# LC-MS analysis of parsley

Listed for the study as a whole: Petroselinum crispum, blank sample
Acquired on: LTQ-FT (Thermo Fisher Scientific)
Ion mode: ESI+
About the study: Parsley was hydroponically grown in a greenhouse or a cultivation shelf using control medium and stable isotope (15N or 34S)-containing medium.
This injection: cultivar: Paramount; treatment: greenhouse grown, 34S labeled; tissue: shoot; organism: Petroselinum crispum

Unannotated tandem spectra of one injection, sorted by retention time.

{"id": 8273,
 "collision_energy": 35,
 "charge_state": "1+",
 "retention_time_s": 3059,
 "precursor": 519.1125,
 "peak_list": [[271.0345, 0.92], [272.0555, 0.80], [273.1115, 1.00], [433.1064, 0.04], [434.2114, 0.05], [435.1005, 0.18], [477.0659, 0.05], [503.1114, 0.05]]}

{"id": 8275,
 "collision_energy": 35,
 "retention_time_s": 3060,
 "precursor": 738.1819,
 "peak_list": [[271.0633, 1.00], [272.0449, 0.31], [433.0376, 0.06], [475.0584, 0.04], [489.1629, 0.05], [519.1501, 0.86], [520.0785, 0.41], [605.0802, 0.21], [606.0751, 0.20], [651.0234, 0.05]]}

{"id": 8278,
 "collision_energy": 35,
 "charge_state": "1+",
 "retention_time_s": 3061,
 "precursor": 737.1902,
 "peak_list": [[271.0631, 1.00], [433.1606, 0.07], [475.1332, 0.03], [489.1759, 0.04], [519.1179, 0.93], [605.0922, 0.26], [651.0762, 0.08]]}

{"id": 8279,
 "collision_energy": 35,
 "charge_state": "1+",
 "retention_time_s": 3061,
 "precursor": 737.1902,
 "peak_list": [[271.0712, 0.97], [272.1600, 0.27], [433.0543, 0.07], [489.1045, 0.06], [519.0737, 1.00], [520.1689, 0.41], [605.0693, 0.17], [606.1003, 0.14], [651.0102, 0.05], [652.1185, 0.04]]}

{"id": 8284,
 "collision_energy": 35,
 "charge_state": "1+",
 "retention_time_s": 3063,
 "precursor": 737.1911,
 "peak_list": [[271.1308, 0.99], [272.1827, 0.21], [433.0590, 0.08], [475.1357, 0.04], [489.2090, 0.06], [519.0882, 1.00], [520.2061, 0.39], [605.0998, 0.10], [606.1777, 0.08], [651.1082, 0.05]]}

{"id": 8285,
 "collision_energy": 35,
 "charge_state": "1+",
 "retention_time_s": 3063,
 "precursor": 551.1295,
 "peak_list": [[301.1140, 0.82], [302.0988, 0.73], [303.1348, 1.00], [463.0640, 0.07], [464.1377, 0.14], [465.1252, 0.44], [507.2241, 0.10], [533.1166, 0.07]]}

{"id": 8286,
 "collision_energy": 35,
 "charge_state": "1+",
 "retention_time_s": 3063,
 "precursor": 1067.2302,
 "peak_list": [[691.3503, 0.75], [742.6677, 0.74], [847.5449, 0.34], [953.6964, 0.45], [990.5859, 1.00], [1006.8264, 0.44], [1023.0645, 0.88], [1023.8911, 0.52], [1048.6228, 0.49], [1049.4130, 0.70]]}

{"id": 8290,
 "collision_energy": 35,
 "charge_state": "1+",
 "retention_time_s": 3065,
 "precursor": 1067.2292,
 "peak_list": [[328.3637, 0.33], [395.1924, 0.41], [528.5715, 0.46], [660.2800, 0.39], [757.9928, 1.00], [844.7968, 0.48], [846.4762, 0.57], [904.3828, 0.59], [1009.6750, 0.66], [1049.7688, 0.28]]}

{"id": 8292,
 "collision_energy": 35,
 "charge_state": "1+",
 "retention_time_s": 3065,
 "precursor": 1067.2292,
 "peak_list": [[504.2772, 0.27], [534.2255, 0.23], [761.4105, 0.27], [852.3340, 0.19], [881.1718, 0.12], [1016.8966, 0.31], [1023.6013, 0.17], [1035.2706, 0.16], [1038.9575, 0.16], [1049.3198, 1.00]]}

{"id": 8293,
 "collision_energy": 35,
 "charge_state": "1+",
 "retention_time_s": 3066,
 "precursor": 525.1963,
 "peak_list": [[277.1896, 0.30], [289.2639, 0.41], [389.3160, 0.23], [393.2662, 0.44], [453.5143, 0.57], [480.2253, 0.33], [481.3602, 0.59], [493.1159, 0.27], [507.2796, 1.00], [509.4687, 0.33]]}

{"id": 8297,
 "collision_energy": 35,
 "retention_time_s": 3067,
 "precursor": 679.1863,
 "peak_list": [[271.1274, 0.30], [395.3037, 0.14], [522.0634, 0.34], [570.7864, 0.12], [619.1122, 0.09], [629.3517, 0.10], [643.1926, 0.10], [647.2514, 1.00], [660.2177, 0.19], [661.2654, 0.42]]}

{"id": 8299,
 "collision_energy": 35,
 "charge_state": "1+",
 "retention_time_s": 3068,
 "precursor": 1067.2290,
 "peak_list": [[449.1978, 0.20], [486.2937, 0.21], [603.3400, 0.20], [779.2689, 0.26], [905.5197, 0.48], [989.4388, 0.29], [1009.3816, 0.26], [1024.2449, 1.00], [1049.3665, 0.29], [1050.1427, 0.29]]}

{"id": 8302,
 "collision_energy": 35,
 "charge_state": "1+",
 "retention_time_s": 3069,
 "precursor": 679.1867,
 "peak_list": [[271.1447, 0.53], [395.2706, 0.11], [464.2606, 0.11], [522.2975, 0.34], [547.2379, 0.13], [643.3557, 0.13], [646.5948, 0.11], [647.2992, 1.00], [660.2705, 0.47], [661.3849, 0.23]]}

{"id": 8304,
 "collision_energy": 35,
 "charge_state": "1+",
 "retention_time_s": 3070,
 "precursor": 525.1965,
 "peak_list": [[285.2390, 0.13], [375.3887, 0.11], [387.2046, 0.09], [393.2650, 0.10], [452.1910, 0.09], [453.0896, 0.23], [467.0450, 0.23], [481.1750, 0.51], [507.2841, 1.00], [510.4897, 0.16]]}

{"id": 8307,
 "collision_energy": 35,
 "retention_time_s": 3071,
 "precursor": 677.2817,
 "peak_list": [[271.1038, 0.15], [305.2860, 0.04], [512.8633, 0.03], [545.3253, 0.05], [627.2200, 0.17], [645.2546, 0.12], [647.3345, 0.04], [649.3287, 0.04], [658.4341, 0.11], [659.2429, 1.00]]}

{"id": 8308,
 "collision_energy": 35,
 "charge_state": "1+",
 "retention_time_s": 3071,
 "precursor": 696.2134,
 "peak_list": [[301.1490, 0.35], [302.1754, 0.39], [395.0389, 0.37], [463.0654, 0.57], [502.2405, 0.36], [503.0615, 0.24], [570.7833, 0.92], [677.3177, 0.71], [678.3049, 1.00], [678.9580, 0.96]]}

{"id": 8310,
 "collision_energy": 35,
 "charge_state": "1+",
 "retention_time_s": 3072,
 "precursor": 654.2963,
 "peak_list": [[271.0299, 0.26], [272.0814, 0.34], [273.2350, 0.19], [307.0508, 0.27], [323.0814, 0.20], [447.1813, 0.24], [464.9403, 0.55], [482.3548, 0.19], [482.9620, 1.00], [522.1310, 0.43]]}

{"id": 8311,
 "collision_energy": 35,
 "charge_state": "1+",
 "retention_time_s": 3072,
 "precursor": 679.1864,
 "peak_list": [[271.2119, 0.24], [413.1717, 0.23], [491.1984, 0.25], [518.3462, 0.27], [522.5060, 0.34], [630.3154, 0.25], [647.1633, 0.59], [648.3296, 1.00], [661.2641, 0.37], [662.2803, 0.64]]}

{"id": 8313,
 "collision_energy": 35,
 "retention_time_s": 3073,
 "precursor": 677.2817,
 "peak_list": [[271.0740, 0.11], [305.2000, 0.07], [500.2087, 0.05], [601.6116, 0.05], [627.2700, 0.14], [633.1114, 0.08], [641.3829, 0.05], [645.2493, 0.11], [658.6033, 0.38], [659.2551, 1.00]]}

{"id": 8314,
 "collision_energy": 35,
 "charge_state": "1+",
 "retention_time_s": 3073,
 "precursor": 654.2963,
 "peak_list": [[271.0632, 0.24], [272.1165, 0.24], [273.1685, 0.18], [306.8808, 0.22], [428.8589, 0.22], [442.9808, 0.13], [447.2200, 0.18], [465.0547, 0.46], [482.8350, 1.00], [522.1863, 0.34]]}

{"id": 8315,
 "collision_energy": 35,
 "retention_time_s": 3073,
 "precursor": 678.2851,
 "peak_list": [[480.3878, 0.11], [516.3701, 0.10], [616.3015, 0.08], [628.3403, 0.33], [634.3192, 0.08], [642.3438, 0.17], [646.2039, 0.21], [650.6414, 0.08], [659.5580, 0.33], [660.1812, 1.00]]}

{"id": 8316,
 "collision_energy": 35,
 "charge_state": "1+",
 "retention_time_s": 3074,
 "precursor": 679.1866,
 "peak_list": [[271.2686, 0.15], [464.2029, 0.13], [518.3854, 0.12], [522.2337, 0.23], [613.8108, 0.14], [643.2579, 0.13], [647.2268, 0.41], [648.2759, 1.00], [661.6132, 0.28], [662.4201, 0.33]]}

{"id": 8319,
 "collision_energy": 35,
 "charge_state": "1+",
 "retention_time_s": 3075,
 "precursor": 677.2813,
 "peak_list": [[305.1875, 0.16], [325.1505, 0.11], [423.0071, 0.08], [585.3030, 0.07], [597.2755, 0.08], [628.2204, 0.26], [634.2767, 0.12], [646.4554, 0.30], [659.4348, 0.21], [660.2258, 1.00]]}

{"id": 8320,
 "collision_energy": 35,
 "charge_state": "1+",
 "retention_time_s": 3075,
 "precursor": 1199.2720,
 "peak_list": [[562.9559, 0.66], [572.4416, 1.00], [640.3197, 0.82], [745.7538, 0.70], [835.3772, 0.66], [1022.8201, 0.62], [1066.9628, 0.66]]}

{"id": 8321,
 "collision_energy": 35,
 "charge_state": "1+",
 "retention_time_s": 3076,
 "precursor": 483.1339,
 "peak_list": [[288.9257, 0.17], [293.0482, 0.21], [302.8680, 0.21], [321.0751, 0.31], [397.3055, 0.20], [424.1625, 0.21], [439.2312, 0.68], [447.2189, 0.18], [464.4772, 0.49], [465.3283, 1.00]]}

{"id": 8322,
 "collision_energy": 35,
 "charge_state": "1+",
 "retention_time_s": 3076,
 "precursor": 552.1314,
 "peak_list": [[301.0909, 0.70], [302.1396, 0.83], [303.1482, 1.00], [304.1266, 0.30], [463.1507, 0.06], [464.2800, 0.16], [465.1280, 0.38], [466.1752, 0.15], [507.1389, 0.11], [533.1231, 0.07]]}

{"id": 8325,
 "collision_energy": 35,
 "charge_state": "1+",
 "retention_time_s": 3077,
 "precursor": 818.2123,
 "peak_list": [[271.0421, 0.39], [433.1362, 0.07], [519.0900, 1.00], [552.2271, 0.04], [570.1347, 0.15], [800.0904, 0.03]]}

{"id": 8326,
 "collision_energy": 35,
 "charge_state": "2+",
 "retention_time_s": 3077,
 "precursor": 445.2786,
 "peak_list": [[252.6758, 0.04], [265.4364, 0.04], [269.1846, 0.04], [401.1587, 0.11], [417.1247, 0.05], [418.2872, 0.08], [427.3820, 1.00], [429.1274, 0.07], [429.9236, 0.09], [435.9964, 0.05]]}

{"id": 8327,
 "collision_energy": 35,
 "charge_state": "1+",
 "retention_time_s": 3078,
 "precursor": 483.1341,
 "peak_list": [[235.1718, 0.16], [275.2937, 0.14], [360.2353, 0.24], [409.1391, 0.20], [425.3211, 0.14], [437.3329, 0.16], [439.2853, 0.39], [451.2226, 0.23], [465.3159, 1.00], [467.4052, 0.17]]}

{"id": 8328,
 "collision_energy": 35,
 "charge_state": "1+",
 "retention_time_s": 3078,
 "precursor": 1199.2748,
 "peak_list": [[779.1484, 0.82], [861.0687, 0.43], [875.8833, 0.42], [929.6799, 0.40], [932.4121, 0.33], [951.2185, 0.19], [1035.0322, 0.22], [1037.4955, 0.31], [1113.2224, 1.00]]}

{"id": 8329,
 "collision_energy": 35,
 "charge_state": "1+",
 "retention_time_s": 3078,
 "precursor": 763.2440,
 "peak_list": [[271.0855, 1.00], [433.1201, 0.75], [519.1796, 0.04], [539.1837, 0.03], [565.0598, 0.06], [583.1120, 0.15], [601.1713, 0.12], [701.0562, 0.10], [745.1198, 0.24]]}

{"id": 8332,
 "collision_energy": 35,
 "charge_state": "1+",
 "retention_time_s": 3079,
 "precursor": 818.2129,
 "peak_list": [[271.0218, 0.41], [313.1713, 0.03], [433.0937, 0.07], [519.0781, 1.00], [552.2936, 0.05], [570.2228, 0.16], [800.1132, 0.03]]}

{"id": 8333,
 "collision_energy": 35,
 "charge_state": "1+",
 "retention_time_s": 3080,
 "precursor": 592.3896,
 "peak_list": [[478.8555, 0.06], [487.2311, 0.07], [505.6730, 0.12], [534.1043, 0.07], [542.7595, 0.09], [546.1368, 0.06], [556.3228, 0.07], [564.2780, 0.08], [565.5292, 0.06], [574.9477, 1.00]]}

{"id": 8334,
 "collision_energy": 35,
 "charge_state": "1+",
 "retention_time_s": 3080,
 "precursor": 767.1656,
 "peak_list": [[301.0983, 0.74], [549.0469, 0.19], [591.0314, 0.06], [609.2562, 0.04], [635.0969, 1.00], [681.0607, 0.07], [734.3316, 0.05], [749.2216, 0.04]]}

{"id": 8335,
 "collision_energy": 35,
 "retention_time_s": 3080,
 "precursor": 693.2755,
 "peak_list": [[271.0750, 1.00], [319.1166, 0.10], [337.2101, 0.09], [433.1523, 0.06], [445.1915, 0.08], [475.1893, 0.04], [519.1198, 0.73], [606.9163, 0.08], [643.1516, 0.04], [675.2786, 0.17]]}

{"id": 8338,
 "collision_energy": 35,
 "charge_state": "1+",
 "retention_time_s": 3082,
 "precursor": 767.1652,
 "peak_list": [[258.1505, 0.04], [301.1142, 0.75], [549.1608, 0.19], [591.1633, 0.05], [609.1999, 0.04], [635.1125, 1.00], [681.1389, 0.08], [734.1699, 0.07], [749.3403, 0.03]]}

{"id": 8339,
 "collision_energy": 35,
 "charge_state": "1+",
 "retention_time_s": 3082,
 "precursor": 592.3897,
 "peak_list": [[279.2657, 0.14], [302.3055, 0.13], [427.1944, 0.14], [429.3350, 0.15], [460.3459, 0.13], [544.1265, 0.13], [549.8600, 0.13], [562.4759, 0.13], [564.4006, 0.34], [575.1204, 1.00]]}

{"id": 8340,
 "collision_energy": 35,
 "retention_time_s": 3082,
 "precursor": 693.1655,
 "peak_list": [[271.1410, 1.00], [319.2188, 0.04], [433.1532, 0.07], [445.1395, 0.07], [475.1467, 0.04], [519.1035, 0.70], [607.0578, 0.10], [661.1008, 0.04], [674.2741, 0.04], [675.3557, 0.11]]}

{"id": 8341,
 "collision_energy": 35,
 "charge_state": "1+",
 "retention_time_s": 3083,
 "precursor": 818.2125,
 "peak_list": [[271.0512, 0.43], [272.1343, 0.29], [433.0164, 0.05], [434.1730, 0.08], [519.2808, 0.79], [520.2545, 1.00], [553.2216, 0.06], [570.2336, 0.10], [571.3220, 0.18], [801.1611, 0.07]]}

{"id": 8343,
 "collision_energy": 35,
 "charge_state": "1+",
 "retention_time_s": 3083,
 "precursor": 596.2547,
 "peak_list": [[231.0269, 0.26], [270.8960, 0.19], [385.0940, 0.23], [388.9425, 0.99], [406.2620, 0.37], [407.0975, 0.69], [424.7781, 0.62], [459.8802, 0.73], [464.2502, 0.31], [578.1999, 1.00]]}

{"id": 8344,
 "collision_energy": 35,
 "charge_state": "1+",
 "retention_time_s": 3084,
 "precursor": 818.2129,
 "peak_list": [[271.0325, 0.39], [272.1856, 0.28], [433.1040, 0.05], [434.2170, 0.05], [519.1298, 0.62], [520.1472, 1.00], [553.1880, 0.04], [570.1627, 0.06], [571.2852, 0.15]]}

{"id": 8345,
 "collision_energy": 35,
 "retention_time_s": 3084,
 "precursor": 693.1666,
 "peak_list": [[271.0511, 1.00], [337.1478, 0.03], [433.1111, 0.09], [445.2278, 0.07], [475.1484, 0.04], [519.0720, 0.76], [561.1757, 0.06], [607.0410, 0.10], [674.3571, 0.04], [675.2430, 0.10]]}

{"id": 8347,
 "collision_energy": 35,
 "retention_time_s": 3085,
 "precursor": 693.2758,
 "peak_list": [[271.0441, 1.00], [337.0333, 0.05], [433.0751, 0.06], [445.1030, 0.07], [475.0530, 0.04], [519.1147, 0.69], [561.1585, 0.06], [606.9896, 0.10], [661.1843, 0.03], [675.0518, 0.13]]}

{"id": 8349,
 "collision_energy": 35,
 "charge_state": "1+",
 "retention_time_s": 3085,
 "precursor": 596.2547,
 "peak_list": [[248.9804, 0.29], [301.2847, 0.26], [302.2521, 1.00], [358.1465, 0.20], [388.8716, 0.89], [407.1138, 0.75], [434.3026, 0.27], [538.2158, 0.30], [565.2167, 0.21], [578.2606, 0.78]]}

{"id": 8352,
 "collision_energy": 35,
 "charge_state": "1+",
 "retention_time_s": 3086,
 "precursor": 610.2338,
 "peak_list": [[291.0170, 0.09], [309.0414, 1.00], [326.9270, 0.06], [345.0500, 0.09], [520.9740, 0.16], [538.9146, 0.42], [556.7546, 0.34], [575.2397, 0.07], [591.8237, 0.05], [592.4558, 0.09]]}

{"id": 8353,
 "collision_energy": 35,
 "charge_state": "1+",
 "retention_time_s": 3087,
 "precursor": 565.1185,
 "peak_list": [[271.1014, 0.52], [317.1238, 1.00], [433.0233, 0.25], [479.1108, 0.12]]}

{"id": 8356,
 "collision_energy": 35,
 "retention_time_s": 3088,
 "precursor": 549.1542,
 "peak_list": [[301.0513, 1.00], [463.0356, 0.23], [505.0321, 0.05]]}

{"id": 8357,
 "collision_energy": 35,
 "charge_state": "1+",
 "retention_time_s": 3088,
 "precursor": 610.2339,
 "peak_list": [[182.9433, 0.04], [290.9236, 0.10], [309.0741, 1.00], [327.0280, 0.06], [344.6766, 0.07], [521.2199, 0.14], [538.9695, 0.36], [556.8416, 0.41], [575.1345, 0.10], [592.0246, 0.08]]}

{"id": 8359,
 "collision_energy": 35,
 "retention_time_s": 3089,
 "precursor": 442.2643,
 "peak_list": [[230.8577, 0.20], [249.1427, 0.28], [292.8111, 0.27], [295.0273, 0.54], [368.0548, 0.19], [398.2372, 0.64], [399.8239, 0.31], [414.3809, 0.33], [424.3612, 1.00], [425.1490, 0.84]]}

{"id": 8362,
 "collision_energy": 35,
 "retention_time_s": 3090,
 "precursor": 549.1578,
 "peak_list": [[301.1111, 1.00], [463.1256, 0.24], [505.0510, 0.05]]}

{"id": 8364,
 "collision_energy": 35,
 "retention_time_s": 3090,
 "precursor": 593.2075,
 "peak_list": [[190.7882, 0.11], [265.0329, 0.11], [278.7510, 0.13], [352.9969, 0.14], [410.9174, 0.14], [429.2510, 0.14], [469.0798, 0.27], [507.1646, 0.13], [575.0722, 1.00], [575.8098, 0.13]]}

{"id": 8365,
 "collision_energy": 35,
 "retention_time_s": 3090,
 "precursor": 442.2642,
 "peak_list": [[259.1084, 0.18], [262.8717, 0.16], [279.9490, 0.31], [295.0084, 0.78], [384.2491, 0.13], [398.2212, 0.16], [424.2289, 1.00], [425.2068, 0.78], [433.1452, 0.23], [433.9129, 0.12]]}

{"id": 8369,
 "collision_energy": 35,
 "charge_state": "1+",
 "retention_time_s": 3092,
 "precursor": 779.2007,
 "peak_list": [[271.0223, 0.95], [433.0720, 0.12], [475.2011, 0.03], [519.0687, 1.00], [531.2086, 0.04], [693.1599, 0.04], [760.2943, 0.04]]}

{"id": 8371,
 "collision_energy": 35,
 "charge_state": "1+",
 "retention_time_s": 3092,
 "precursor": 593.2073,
 "peak_list": [[234.8844, 0.12], [366.8528, 0.15], [410.9624, 0.19], [429.1772, 0.15], [455.0819, 0.14], [462.8112, 0.12], [469.1098, 0.19], [498.1567, 0.13], [573.1788, 0.20], [575.1978, 1.00]]}

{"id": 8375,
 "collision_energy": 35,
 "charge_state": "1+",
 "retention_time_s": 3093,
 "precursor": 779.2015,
 "peak_list": [[271.0447, 0.97], [433.0291, 0.09], [475.1925, 0.04], [519.0883, 1.00], [531.2713, 0.05], [693.0815, 0.03], [760.2209, 0.03]]}

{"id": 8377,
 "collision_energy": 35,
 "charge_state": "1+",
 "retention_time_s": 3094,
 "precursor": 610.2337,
 "peak_list": [[309.0608, 0.60], [310.2097, 1.00], [346.0739, 0.25], [521.2037, 0.08], [522.1290, 0.27], [539.3809, 0.15], [539.9884, 0.52], [557.8096, 0.65], [576.1762, 0.19], [593.3843, 0.28]]}

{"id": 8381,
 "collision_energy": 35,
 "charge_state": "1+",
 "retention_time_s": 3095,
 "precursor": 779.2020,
 "peak_list": [[271.0625, 0.77], [272.0165, 0.48], [433.1489, 0.05], [434.1168, 0.07], [476.2070, 0.03], [519.1330, 0.50], [520.0718, 1.00], [532.1486, 0.04], [693.9732, 0.06], [762.0369, 0.04]]}

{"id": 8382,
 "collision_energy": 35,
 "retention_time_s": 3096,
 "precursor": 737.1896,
 "peak_list": [[271.1768, 1.00], [301.1242, 0.04], [489.1779, 0.07], [519.1164, 0.67], [605.0399, 0.20], [651.0748, 0.06]]}

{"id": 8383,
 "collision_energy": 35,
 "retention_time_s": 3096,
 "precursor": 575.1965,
 "peak_list": [[263.0546, 0.12], [431.2178, 0.11], [451.7408, 0.12], [489.1340, 0.15], [529.1578, 0.14], [531.3200, 0.14], [539.1262, 0.13], [547.5824, 0.20], [557.0675, 1.00], [559.1322, 0.14]]}

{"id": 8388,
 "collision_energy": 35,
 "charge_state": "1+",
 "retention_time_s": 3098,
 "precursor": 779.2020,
 "peak_list": [[271.0718, 0.85], [272.1510, 0.57], [432.9976, 0.05], [434.1448, 0.10], [519.0643, 0.48], [520.2145, 1.00], [532.2928, 0.07], [694.1736, 0.05], [762.3154, 0.04]]}

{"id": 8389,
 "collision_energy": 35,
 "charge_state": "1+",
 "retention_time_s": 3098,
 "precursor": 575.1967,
 "peak_list": [[235.2359, 0.20], [338.0758, 0.17], [378.9956, 0.19], [392.9039, 0.16], [412.8063, 0.16], [531.2122, 0.24], [539.1194, 0.26], [547.2433, 0.20], [556.2686, 0.40], [557.1747, 1.00]]}

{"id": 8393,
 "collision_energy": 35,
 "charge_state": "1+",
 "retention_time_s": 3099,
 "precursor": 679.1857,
 "peak_list": [[271.0287, 1.00], [519.0942, 0.09], [593.1733, 0.17], [643.0550, 0.03], [647.3408, 0.08], [660.5750, 0.07], [661.3515, 0.08]]}

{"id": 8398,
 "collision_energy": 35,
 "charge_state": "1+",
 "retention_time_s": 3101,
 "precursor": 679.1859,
 "peak_list": [[271.0208, 1.00], [519.1257, 0.09], [593.1483, 0.13], [635.0810, 0.04], [647.3265, 0.08], [661.1556, 0.07]]}

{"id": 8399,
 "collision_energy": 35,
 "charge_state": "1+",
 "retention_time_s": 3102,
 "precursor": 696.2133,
 "peak_list": [[315.1464, 0.75], [316.1700, 0.21], [395.1349, 0.87], [502.1083, 0.18], [502.7188, 0.61], [570.1554, 0.20], [570.9153, 1.00], [677.3569, 0.58], [678.2392, 0.26], [678.9427, 0.24]]}

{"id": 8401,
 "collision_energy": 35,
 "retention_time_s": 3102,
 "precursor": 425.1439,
 "peak_list": [[212.8824, 0.42], [249.0788, 0.26], [363.4420, 0.28], [365.3647, 0.32], [378.4319, 0.24], [392.3216, 0.25], [406.7536, 1.00], [407.3752, 0.78], [410.1695, 0.34], [411.0612, 0.46]]}

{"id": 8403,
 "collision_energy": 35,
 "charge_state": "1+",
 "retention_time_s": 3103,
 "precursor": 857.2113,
 "peak_list": [[271.0352, 0.67], [321.1447, 0.05], [433.0346, 0.07], [519.0833, 1.00], [609.0884, 0.04], [651.0511, 0.06], [703.0654, 0.04]]}

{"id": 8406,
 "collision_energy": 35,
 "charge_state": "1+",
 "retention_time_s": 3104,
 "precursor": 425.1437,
 "peak_list": [[303.2009, 0.35], [318.9732, 0.16], [320.3523, 0.16], [394.8366, 0.22], [396.3458, 0.20], [397.3648, 0.37], [400.7866, 0.17], [402.4003, 0.16], [406.3085, 0.83], [407.1933, 1.00]]}

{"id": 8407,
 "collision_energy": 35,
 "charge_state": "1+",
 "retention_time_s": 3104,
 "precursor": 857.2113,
 "peak_list": [[271.0612, 0.74], [272.0184, 0.44], [321.0627, 0.06], [322.1941, 0.06], [433.0031, 0.06], [433.9661, 0.10], [519.0823, 0.74], [520.1636, 1.00], [652.0665, 0.09], [771.9343, 0.06]]}

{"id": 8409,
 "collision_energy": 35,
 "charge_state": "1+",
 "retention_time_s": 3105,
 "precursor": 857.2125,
 "peak_list": [[271.0343, 0.73], [272.1507, 0.40], [321.1381, 0.06], [322.2158, 0.05], [433.0729, 0.07], [434.1715, 0.08], [519.1036, 0.63], [520.1802, 1.00], [610.1505, 0.06], [652.1982, 0.07]]}

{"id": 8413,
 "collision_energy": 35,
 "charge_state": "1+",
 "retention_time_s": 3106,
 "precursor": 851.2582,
 "peak_list": [[271.1173, 0.48], [433.0286, 0.06], [519.0729, 1.00], [585.2206, 0.04], [603.1360, 0.05], [815.6524, 0.04], [833.1953, 0.93]]}

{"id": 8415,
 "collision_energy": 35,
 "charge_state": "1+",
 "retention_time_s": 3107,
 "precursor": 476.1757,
 "peak_list": [[155.0020, 0.05], [170.0329, 0.20], [179.0771, 0.09], [211.1286, 1.00], [301.1912, 0.04], [319.2067, 0.21], [405.1117, 0.06], [422.9647, 0.08], [440.9984, 0.18], [459.0258, 0.21]]}

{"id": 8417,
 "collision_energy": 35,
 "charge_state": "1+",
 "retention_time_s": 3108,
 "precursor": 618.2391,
 "peak_list": [[285.1953, 0.09], [297.1418, 0.06], [314.3786, 0.05], [315.3499, 0.05], [429.0556, 0.69], [471.3587, 0.07], [558.4972, 0.05], [574.2953, 0.06], [582.1081, 0.06], [600.2639, 1.00]]}

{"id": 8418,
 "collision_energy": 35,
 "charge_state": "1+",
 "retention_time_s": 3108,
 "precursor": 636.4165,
 "peak_list": [[190.7881, 0.06], [234.7514, 0.08], [270.9851, 0.10], [272.1811, 0.15], [455.0840, 0.06], [543.0157, 0.06], [600.2585, 0.14], [617.6270, 0.06], [618.2446, 1.00], [619.2358, 0.53]]}

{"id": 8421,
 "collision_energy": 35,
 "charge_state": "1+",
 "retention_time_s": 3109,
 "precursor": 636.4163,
 "peak_list": [[234.8944, 0.05], [271.0611, 0.05], [272.0226, 0.05], [278.9803, 0.05], [309.1606, 0.04], [322.9499, 0.05], [454.8521, 0.04], [600.4711, 0.12], [618.3345, 1.00], [619.1652, 0.42]]}

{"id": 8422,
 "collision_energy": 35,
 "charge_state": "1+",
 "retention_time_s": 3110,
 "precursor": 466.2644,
 "peak_list": [[259.0745, 0.15], [295.0368, 0.40], [329.9919, 0.06], [380.2621, 0.13], [404.2480, 0.07], [422.2638, 1.00], [423.2647, 0.07], [430.8901, 0.07], [448.3263, 0.13], [449.2854, 0.08]]}

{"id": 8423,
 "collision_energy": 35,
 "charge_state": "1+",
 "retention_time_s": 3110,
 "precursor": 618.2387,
 "peak_list": [[296.9814, 0.13], [315.0277, 0.08], [429.1524, 0.71], [446.4310, 0.11], [447.0551, 0.18], [471.2594, 0.11], [489.3162, 0.14], [574.4078, 0.07], [590.3375, 0.11], [600.2173, 1.00]]}

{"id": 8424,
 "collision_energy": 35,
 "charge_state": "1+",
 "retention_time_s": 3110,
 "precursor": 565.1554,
 "peak_list": [[271.0865, 1.00], [317.0781, 0.65], [403.2092, 0.04], [433.0561, 0.45], [479.1425, 0.05]]}

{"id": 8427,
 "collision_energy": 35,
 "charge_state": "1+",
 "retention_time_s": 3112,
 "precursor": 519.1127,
 "peak_list": [[271.0674, 1.00], [433.0214, 0.07]]}

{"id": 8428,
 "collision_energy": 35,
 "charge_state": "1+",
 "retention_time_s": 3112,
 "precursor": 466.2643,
 "peak_list": [[137.1406, 0.10], [251.1092, 0.06], [259.0543, 0.18], [269.1559, 0.07], [294.8622, 0.83], [317.1498, 0.09], [330.0392, 0.08], [422.2841, 1.00], [448.2852, 0.09], [449.2115, 0.06]]}

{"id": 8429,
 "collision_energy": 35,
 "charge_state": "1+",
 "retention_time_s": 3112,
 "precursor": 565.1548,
 "peak_list": [[271.0531, 1.00], [317.1216, 0.63], [403.1810, 0.05], [433.1116, 0.43], [479.1382, 0.07], [547.2092, 0.03]]}

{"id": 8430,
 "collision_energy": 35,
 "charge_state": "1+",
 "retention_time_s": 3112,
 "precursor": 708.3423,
 "peak_list": [[271.1495, 0.12], [272.1449, 0.14], [532.2062, 0.16], [546.6827, 0.15], [627.3522, 0.12], [664.1774, 0.18], [676.0195, 0.13], [680.1712, 0.18], [690.1642, 1.00], [696.2722, 0.18]]}

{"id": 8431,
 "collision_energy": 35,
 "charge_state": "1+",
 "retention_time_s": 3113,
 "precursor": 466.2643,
 "peak_list": [[201.0600, 0.20], [259.7744, 0.21], [295.1568, 0.36], [295.9899, 0.35], [333.2474, 0.16], [409.1759, 0.17], [420.7321, 0.35], [423.0990, 0.74], [449.3066, 1.00], [451.0255, 0.21]]}

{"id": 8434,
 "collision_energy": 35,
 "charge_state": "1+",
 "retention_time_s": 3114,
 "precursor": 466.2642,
 "peak_list": [[201.1995, 0.16], [294.9149, 0.48], [296.1191, 0.44], [362.9741, 0.11], [420.6506, 0.12], [422.6586, 0.12], [423.3145, 0.53], [431.1139, 0.15], [449.2814, 1.00], [451.0024, 0.10]]}

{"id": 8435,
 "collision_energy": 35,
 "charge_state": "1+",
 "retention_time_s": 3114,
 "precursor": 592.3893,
 "peak_list": [[190.8112, 0.11], [278.8332, 0.14], [297.0399, 0.16], [323.0477, 0.19], [337.0204, 0.26], [341.2397, 0.56], [381.0105, 1.00], [398.3180, 0.12], [425.1674, 0.13], [574.1564, 0.15]]}

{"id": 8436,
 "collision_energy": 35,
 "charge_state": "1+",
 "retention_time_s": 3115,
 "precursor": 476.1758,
 "peak_list": [[170.0005, 0.20], [171.0947, 0.17], [210.9708, 0.91], [212.1120, 1.00], [320.1374, 0.33], [406.0450, 0.12], [441.2207, 0.19], [442.0074, 0.30], [458.9380, 0.16], [460.1233, 0.38]]}

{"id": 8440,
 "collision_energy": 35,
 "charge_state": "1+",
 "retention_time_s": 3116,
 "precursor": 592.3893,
 "peak_list": [[190.8208, 0.14], [278.9338, 0.26], [297.2198, 0.40], [323.0587, 0.39], [336.9631, 0.39], [341.1163, 0.71], [380.4605, 0.10], [381.0662, 1.00], [425.1540, 0.06], [574.5662, 0.13]]}

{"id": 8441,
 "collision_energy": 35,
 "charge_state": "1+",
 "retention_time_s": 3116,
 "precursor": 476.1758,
 "peak_list": [[170.0760, 0.21], [171.0910, 0.13], [211.0213, 0.92], [212.1111, 1.00], [319.3094, 0.21], [320.1269, 0.31], [406.1976, 0.19], [442.0901, 0.32], [459.2132, 0.23], [460.0579, 0.35]]}

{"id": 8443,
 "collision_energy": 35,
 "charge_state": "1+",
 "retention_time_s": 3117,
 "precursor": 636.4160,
 "peak_list": [[271.0323, 0.27], [301.2460, 0.09], [385.7886, 0.06], [517.2591, 0.07], [551.2778, 0.05], [593.4060, 0.07], [601.2724, 0.16], [605.3433, 0.06], [619.2302, 1.00], [620.2012, 0.21]]}

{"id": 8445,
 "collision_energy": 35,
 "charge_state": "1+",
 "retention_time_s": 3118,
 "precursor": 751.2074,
 "peak_list": [[271.0407, 0.59], [433.0894, 0.06], [503.1406, 0.04], [519.0729, 1.00], [733.2133, 0.07]]}

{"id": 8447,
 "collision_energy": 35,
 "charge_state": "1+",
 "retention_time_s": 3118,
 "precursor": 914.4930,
 "peak_list": [[271.2689, 0.93], [272.1932, 0.79], [433.1106, 0.58], [433.9697, 0.80], [666.1107, 0.92], [732.2441, 0.50], [738.5239, 0.76], [744.8884, 0.86], [752.0696, 1.00], [767.5616, 0.53]]}

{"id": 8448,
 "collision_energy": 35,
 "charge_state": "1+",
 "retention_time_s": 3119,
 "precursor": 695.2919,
 "peak_list": [[315.2118, 0.06], [645.3627, 0.03], [676.5643, 0.12], [677.2460, 1.00]]}

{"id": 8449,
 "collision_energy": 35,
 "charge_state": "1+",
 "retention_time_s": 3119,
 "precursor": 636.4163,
 "peak_list": [[271.1189, 0.46], [301.1451, 0.26], [474.2583, 0.08], [475.0577, 0.14], [551.1917, 0.12], [593.4185, 0.18], [601.2480, 0.19], [618.6832, 0.09], [619.3444, 1.00], [620.3649, 0.38]]}

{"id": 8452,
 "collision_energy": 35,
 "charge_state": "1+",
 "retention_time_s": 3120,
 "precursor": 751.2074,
 "peak_list": [[271.0768, 0.61], [433.0525, 0.07], [475.1274, 0.03], [503.1729, 0.04], [519.0854, 1.00], [665.0371, 0.03], [733.1516, 0.04]]}

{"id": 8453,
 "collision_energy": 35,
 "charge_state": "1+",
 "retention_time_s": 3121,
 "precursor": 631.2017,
 "peak_list": [[291.1928, 0.31], [323.2190, 1.00], [365.1525, 0.37], [389.1651, 0.11], [535.0508, 0.23], [553.1566, 0.25], [571.1665, 0.68], [587.4189, 0.26], [595.2984, 0.15], [613.3054, 0.47]]}

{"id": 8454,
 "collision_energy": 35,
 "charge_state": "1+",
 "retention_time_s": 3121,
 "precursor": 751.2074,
 "peak_list": [[271.0486, 0.59], [272.1395, 0.39], [433.0706, 0.04], [434.1349, 0.06], [476.0831, 0.04], [504.1804, 0.05], [519.0569, 0.60], [520.2191, 1.00], [666.2010, 0.04], [734.1488, 0.06]]}

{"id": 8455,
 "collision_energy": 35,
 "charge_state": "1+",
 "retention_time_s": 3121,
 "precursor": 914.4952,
 "peak_list": [[471.4127, 0.24], [485.3404, 0.32], [568.2968, 0.32], [730.5034, 0.49], [752.2729, 0.43], [778.4578, 0.24], [780.2368, 0.34], [825.0386, 0.36], [864.2906, 0.45], [896.2919, 1.00]]}

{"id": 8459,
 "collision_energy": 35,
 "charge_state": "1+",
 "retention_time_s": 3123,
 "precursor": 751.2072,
 "peak_list": [[271.0859, 0.60], [272.0525, 0.37], [433.0662, 0.05], [434.1727, 0.07], [503.1809, 0.04], [504.2195, 0.05], [519.1321, 0.78], [520.1288, 1.00], [666.1880, 0.04], [734.2582, 0.04]]}

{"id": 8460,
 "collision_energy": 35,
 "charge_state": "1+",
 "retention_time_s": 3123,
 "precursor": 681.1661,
 "peak_list": [[286.0644, 0.10], [301.0997, 1.00], [463.0759, 0.04], [549.1035, 0.48], [595.0634, 0.07]]}

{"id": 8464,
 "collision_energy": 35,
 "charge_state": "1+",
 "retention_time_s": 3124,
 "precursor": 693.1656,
 "peak_list": [[271.0891, 1.00], [519.0877, 0.34], [607.1780, 0.14], [674.6317, 0.05], [675.2891, 0.08]]}

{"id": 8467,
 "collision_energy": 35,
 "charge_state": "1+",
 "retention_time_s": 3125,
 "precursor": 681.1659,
 "peak_list": [[286.1089, 0.09], [301.1891, 1.00], [463.0989, 0.05], [505.0899, 0.03], [549.1738, 0.49], [595.0917, 0.06]]}
